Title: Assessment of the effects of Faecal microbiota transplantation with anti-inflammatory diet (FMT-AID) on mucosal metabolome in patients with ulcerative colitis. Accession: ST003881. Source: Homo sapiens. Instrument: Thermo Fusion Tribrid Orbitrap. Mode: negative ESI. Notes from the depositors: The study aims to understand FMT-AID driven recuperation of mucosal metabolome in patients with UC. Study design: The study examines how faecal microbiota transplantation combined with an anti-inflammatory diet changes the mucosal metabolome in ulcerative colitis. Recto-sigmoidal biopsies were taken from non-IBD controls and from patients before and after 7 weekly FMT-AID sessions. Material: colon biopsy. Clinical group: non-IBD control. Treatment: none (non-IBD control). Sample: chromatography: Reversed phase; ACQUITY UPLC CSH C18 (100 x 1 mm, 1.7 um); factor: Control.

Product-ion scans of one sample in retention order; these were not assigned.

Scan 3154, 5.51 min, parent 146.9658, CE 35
61.9880 <100> 102.9319 <3>

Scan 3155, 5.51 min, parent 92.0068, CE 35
50.0909 <95> 70.9055 <98> 73.5033 <100> 74.1184 <79>

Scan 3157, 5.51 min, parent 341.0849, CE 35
81.9638 <7> 95.9342 <25> 138.1435 <8> 146.0818 <38> 153.9674 <8> 179.7876 <8> 341.0847 <100>

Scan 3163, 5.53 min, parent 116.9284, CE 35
71.0500 <5> 73.0292 <7> 99.9255 <100> 116.9282 <83>

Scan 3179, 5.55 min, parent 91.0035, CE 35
53.7418 <79> 60.9081 <87> 71.9291 <100> 74.5777 <78> 86.3645 <82>

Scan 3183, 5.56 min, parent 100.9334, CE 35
50.1666 <46> 64.3703 <61> 69.1685 <48> 70.7493 <52> 83.4659 <57> 100.9334 <100>

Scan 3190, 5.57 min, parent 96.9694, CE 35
78.9587 <24> 79.9571 <100>

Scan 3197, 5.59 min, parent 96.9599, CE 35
78.9587 <12> 79.9571 <47> 96.9598 <100>

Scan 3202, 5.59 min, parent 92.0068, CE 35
59.5990 <84> 59.6470 <89> 60.4420 <82> 63.5023 <95> 67.2246 <100> 69.2990 <94> 89.0822 <86>

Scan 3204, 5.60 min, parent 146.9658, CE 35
61.9880 <100> 75.0084 <2> 102.9318 <4>

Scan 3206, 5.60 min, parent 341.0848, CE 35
63.9558 <10> 88.0165 <10> 95.9342 <31> 97.1343 <10> 139.9845 <19> 146.0821 <31> 172.9957 <10> 175.9715 <9> 233.2628 <10> 341.0839 <100>

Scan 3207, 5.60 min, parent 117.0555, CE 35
59.0136 <2> 71.0500 <2> 73.0292 <5> 99.9255 <100> 100.9257 <3>

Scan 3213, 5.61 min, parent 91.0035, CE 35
50.0779 <84> 58.3253 <89> 60.2418 <85> 66.4109 <88> 72.7228 <100> 73.2901 <84>

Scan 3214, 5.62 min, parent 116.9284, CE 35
59.0135 <2> 71.0499 <3> 73.0292 <8> 99.9255 <100> 116.9282 <79>

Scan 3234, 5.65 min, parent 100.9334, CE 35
68.9676 <69> 73.0292 <59> 92.0259 <67> 94.9471 <61> 100.9334 <100>

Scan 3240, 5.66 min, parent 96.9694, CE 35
78.9587 <24> 79.9570 <100>

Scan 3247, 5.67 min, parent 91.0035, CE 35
68.8696 <93> 70.7372 <78> 74.3350 <86> 76.7027 <100>

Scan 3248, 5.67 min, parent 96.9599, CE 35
78.9587 <10> 79.9570 <47> 96.9598 <100>

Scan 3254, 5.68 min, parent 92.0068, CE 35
52.1206 <100> 55.8817 <86> 59.0077 <87> 72.7780 <75> 81.2005 <70>

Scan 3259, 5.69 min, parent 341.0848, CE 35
58.9271 <11> 71.0499 <13> 95.9343 <41> 115.0510 <11> 139.9842 <15> 146.0820 <31> 169.0533 <12> 178.9752 <13> 226.8398 <12> 270.2778 <11> 271.7243 <14> 341.0841 <100>

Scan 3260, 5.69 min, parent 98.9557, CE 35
55.0187 <8> 59.0010 <6> 59.0748 <5> 81.9529 <48> 85.9411 <6> 98.9556 <100>

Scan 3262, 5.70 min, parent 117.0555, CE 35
73.0292 <5> 99.9255 <100> 100.9257 <2>

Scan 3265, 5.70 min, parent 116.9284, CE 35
59.0136 <2> 71.0500 <3> 73.0293 <5> 99.9255 <100> 116.9282 <80>

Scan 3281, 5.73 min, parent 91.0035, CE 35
53.9385 <90> 58.2762 <81> 65.9577 <100> 91.0041 <86>

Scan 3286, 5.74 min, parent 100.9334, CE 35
50.0226 <52> 51.1018 <40> 51.7772 <53> 53.4294 <49> 58.3594 <49> 64.7653 <54> 68.0616 <46> 76.5338 <45> 80.3074 <49> 85.4503 <47> 92.7696 <47> 100.9333 <100>

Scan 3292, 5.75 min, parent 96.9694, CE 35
78.9587 <24> 79.9571 <100>

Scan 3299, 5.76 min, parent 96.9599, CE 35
78.9587 <11> 79.9571 <48> 96.9598 <100>

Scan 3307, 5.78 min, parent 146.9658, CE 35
54.0826 <2> 59.0135 <3> 61.9880 <100> 64.0862 <2> 102.9316 <6> 115.9947 <2>

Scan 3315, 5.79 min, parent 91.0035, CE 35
65.2238 <100> 78.8564 <97> 78.9574 <90>

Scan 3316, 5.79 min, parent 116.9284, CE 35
59.0136 <2> 73.0292 <5> 99.9255 <100> 116.9282 <84>

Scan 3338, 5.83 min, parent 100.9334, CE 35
57.0343 <54> 58.8969 <64> 59.1364 <58> 60.1037 <48> 60.1091 <57> 65.4687 <55> 70.5047 <46> 78.5997 <58> 81.3814 <47> 81.4339 <55> 88.3499 <47> 92.8186 <50> 96.7309 <52> 100.9334 <100>

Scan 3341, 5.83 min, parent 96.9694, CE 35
78.9587 <24> 79.9571 <100>

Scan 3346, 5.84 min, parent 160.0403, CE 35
60.9800 <19> 75.0369 <20> 116.9283 <100> 160.0402 <68>

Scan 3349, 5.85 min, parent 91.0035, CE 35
55.9557 <100> 59.7772 <89> 70.4684 <97> 74.4187 <83> 74.8022 <93> 78.0554 <94> 82.3258 <88>

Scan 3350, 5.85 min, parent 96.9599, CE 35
78.9587 <12> 79.9570 <46> 96.9598 <100>

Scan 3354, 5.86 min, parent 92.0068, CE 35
61.9704 <100> 63.9583 <87> 65.5848 <71> 74.2302 <72> 81.8460 <76>

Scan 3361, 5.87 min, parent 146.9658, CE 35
61.9880 <100> 102.9317 <4>

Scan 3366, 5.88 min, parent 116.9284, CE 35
73.0291 <5> 99.9255 <100> 116.9282 <91>

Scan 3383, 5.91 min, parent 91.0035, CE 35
56.3079 <82> 59.2140 <93> 59.6904 <91> 66.4059 <99> 66.5873 <99> 71.9339 <93> 78.6070 <100>

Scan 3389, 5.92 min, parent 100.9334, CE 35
50.1112 <34> 52.6918 <40> 56.3772 <34> 56.6269 <53> 57.0343 <60> 76.5489 <34> 78.3244 <35> 79.6464 <39> 85.2641 <35> 89.1378 <32> 100.9334 <100>

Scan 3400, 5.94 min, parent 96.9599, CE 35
78.9587 <10> 79.9570 <44> 96.9598 <100>

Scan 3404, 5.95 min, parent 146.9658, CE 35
61.9880 <100> 101.0240 <2> 102.9316 <3>

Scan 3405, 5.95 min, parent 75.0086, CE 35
72.6987 <8> 75.0084 <100>

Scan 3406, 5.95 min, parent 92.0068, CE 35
52.5242 <100> 58.9323 <94> 61.7342 <91> 70.4837 <93> 75.7373 <90> 85.3787 <96>

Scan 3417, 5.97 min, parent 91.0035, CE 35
50.9236 <100> 54.7251 <81> 64.9248 <82> 69.3213 <84> 88.4480 <84>

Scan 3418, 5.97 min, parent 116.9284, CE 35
73.0292 <6> 99.9255 <100> 116.9282 <85>

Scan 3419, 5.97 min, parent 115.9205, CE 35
74.0246 <8> 97.9313 <6> 99.9255 <100> 115.9204 <77>

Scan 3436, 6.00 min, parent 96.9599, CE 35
78.9587 <12> 79.9571 <49> 96.9598 <100>

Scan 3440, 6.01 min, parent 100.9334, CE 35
56.9515 <59> 57.0343 <69> 83.9305 <80> 93.0741 <57> 100.9333 <100>

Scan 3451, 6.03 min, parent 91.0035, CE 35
66.7857 <87> 76.8358 <78> 81.1806 <100> 81.7667 <90>

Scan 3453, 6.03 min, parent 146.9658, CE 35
61.9880 <100> 102.9315 <3>

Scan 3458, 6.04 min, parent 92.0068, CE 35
53.6053 <86> 53.8147 <100> 66.3377 <84> 68.2280 <84> 71.3264 <90> 73.9474 <79> 89.9280 <87> 90.1487 <96>

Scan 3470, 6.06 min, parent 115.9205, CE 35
72.0450 <5> 90.0690 <6> 99.9255 <100> 115.9204 <80>

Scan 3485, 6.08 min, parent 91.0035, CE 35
52.4097 <99> 74.7530 <97> 78.3582 <100>

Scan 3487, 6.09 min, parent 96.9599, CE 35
78.9587 <11> 79.9570 <46> 96.9598 <100>

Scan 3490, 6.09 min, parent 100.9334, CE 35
58.9925 <42> 75.0992 <49> 83.9305 <56> 100.9333 <100>

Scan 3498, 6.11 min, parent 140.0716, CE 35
59.0479 <22> 78.9587 <100> 86.9524 <17> 121.8781 <21>

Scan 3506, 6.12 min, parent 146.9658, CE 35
61.9881 <100> 102.9317 <4>

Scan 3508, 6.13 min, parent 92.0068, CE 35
50.8899 <99> 60.0118 <90> 60.0463 <98> 83.7853 <100>

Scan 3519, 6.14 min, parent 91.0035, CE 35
61.3742 <84> 75.7284 <91> 85.1748 <100>

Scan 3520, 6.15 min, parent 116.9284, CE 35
59.0135 <2> 71.0500 <2> 73.0292 <7> 99.9255 <100> 116.9282 <81>

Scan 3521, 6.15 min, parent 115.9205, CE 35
66.0586 <5> 99.9255 <100> 106.0836 <5> 115.9203 <65>

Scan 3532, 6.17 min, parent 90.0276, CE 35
51.8948 <32> 53.8222 <31> 64.4276 <33> 65.2983 <33> 67.3470 <31> 84.2976 <32> 90.0275 <100>

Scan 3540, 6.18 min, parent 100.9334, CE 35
52.0169 <34> 57.0343 <54> 83.9306 <48> 100.9334 <100>

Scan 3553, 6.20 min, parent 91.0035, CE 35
51.5658 <100> 53.2825 <81> 53.7116 <86> 79.5047 <85>

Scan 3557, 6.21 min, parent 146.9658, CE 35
61.9880 <100>

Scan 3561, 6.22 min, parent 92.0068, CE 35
54.9151 <82> 55.5805 <90> 56.8448 <85> 66.9163 <100> 70.5543 <87>

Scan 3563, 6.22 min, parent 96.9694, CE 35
78.9587 <23> 79.9571 <100>

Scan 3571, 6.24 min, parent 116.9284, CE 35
59.0136 <2> 73.0292 <6> 99.9255 <100> 116.9282 <81>

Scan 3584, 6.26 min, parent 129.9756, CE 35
61.9881 <100> 88.0402 <7> 100.9334 <4>

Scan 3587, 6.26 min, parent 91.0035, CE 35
51.5274 <95> 60.3719 <100> 60.9427 <100> 64.4195 <94> 73.9537 <82> 76.7771 <94> 85.9722 <86>

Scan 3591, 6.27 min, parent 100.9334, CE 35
63.9649 <29> 83.9307 <40> 92.0522 <36> 96.0029 <26> 100.9332 <100>

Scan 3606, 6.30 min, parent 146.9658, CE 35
61.9881 <100> 102.9318 <3>

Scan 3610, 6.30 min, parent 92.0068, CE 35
56.9771 <100> 57.6055 <92> 72.3831 <85> 81.3691 <90> 92.0108 <92>

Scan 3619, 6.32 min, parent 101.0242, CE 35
83.9307 <100> 101.0242 <78>

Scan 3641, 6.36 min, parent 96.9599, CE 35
78.9587 <10> 79.9571 <44> 96.9598 <100>

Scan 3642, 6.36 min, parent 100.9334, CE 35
57.0342 <64> 83.9305 <59> 100.9333 <100>

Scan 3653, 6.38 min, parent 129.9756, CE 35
61.9880 <100> 88.0400 <9> 100.9333 <3>

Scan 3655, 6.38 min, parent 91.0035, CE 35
57.7711 <72> 60.9595 <100> 75.2884 <75> 76.0219 <79> 89.3247 <78>

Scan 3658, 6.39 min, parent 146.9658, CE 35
61.9881 <100> 102.9318 <3>

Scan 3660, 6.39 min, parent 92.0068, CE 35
52.6294 <79> 52.9075 <84> 54.4872 <80> 68.9629 <93> 69.5903 <100> 74.2631 <85> 75.5085 <95> 78.3241 <94> 86.1834 <82>

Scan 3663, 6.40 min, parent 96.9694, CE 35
78.9587 <25> 79.9571 <100>

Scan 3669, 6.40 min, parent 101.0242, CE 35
50.1440 <58> 53.4371 <64> 56.3251 <73> 56.9377 <68> 57.0343 <100> 62.3974 <55> 65.7593 <66> 66.2285 <81> 69.5920 <66> 71.5445 <67> 88.8210 <74> 90.2857 <62>

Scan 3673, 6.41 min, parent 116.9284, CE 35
71.0499 <2> 73.0292 <7> 99.9255 <100> 100.9257 <2> 116.9282 <89>

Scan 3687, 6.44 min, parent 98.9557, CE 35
50.1722 <7> 52.6221 <8> 66.3415 <6> 81.9528 <49> 95.2426 <6> 98.9555 <100>

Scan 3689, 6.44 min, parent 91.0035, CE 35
54.5369 <78> 54.9921 <82> 55.6993 <75> 56.3431 <80> 59.6573 <75> 61.0296 <100> 62.1260 <85> 68.0978 <82> 75.7235 <85> 87.7336 <83>

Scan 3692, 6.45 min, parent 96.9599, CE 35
78.9587 <12> 79.9571 <46> 96.9598 <100>

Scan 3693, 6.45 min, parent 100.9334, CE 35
51.9962 <41> 52.9680 <43> 58.9895 <37> 69.0729 <39> 70.9726 <40> 83.9307 <50> 100.9333 <100>

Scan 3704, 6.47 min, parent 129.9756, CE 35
61.9880 <100> 88.0400 <9> 100.9334 <4>

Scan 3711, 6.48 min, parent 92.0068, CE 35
53.8864 <97> 73.8374 <90> 74.3903 <100>

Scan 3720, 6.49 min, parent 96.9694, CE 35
78.9587 <25> 79.9570 <100>
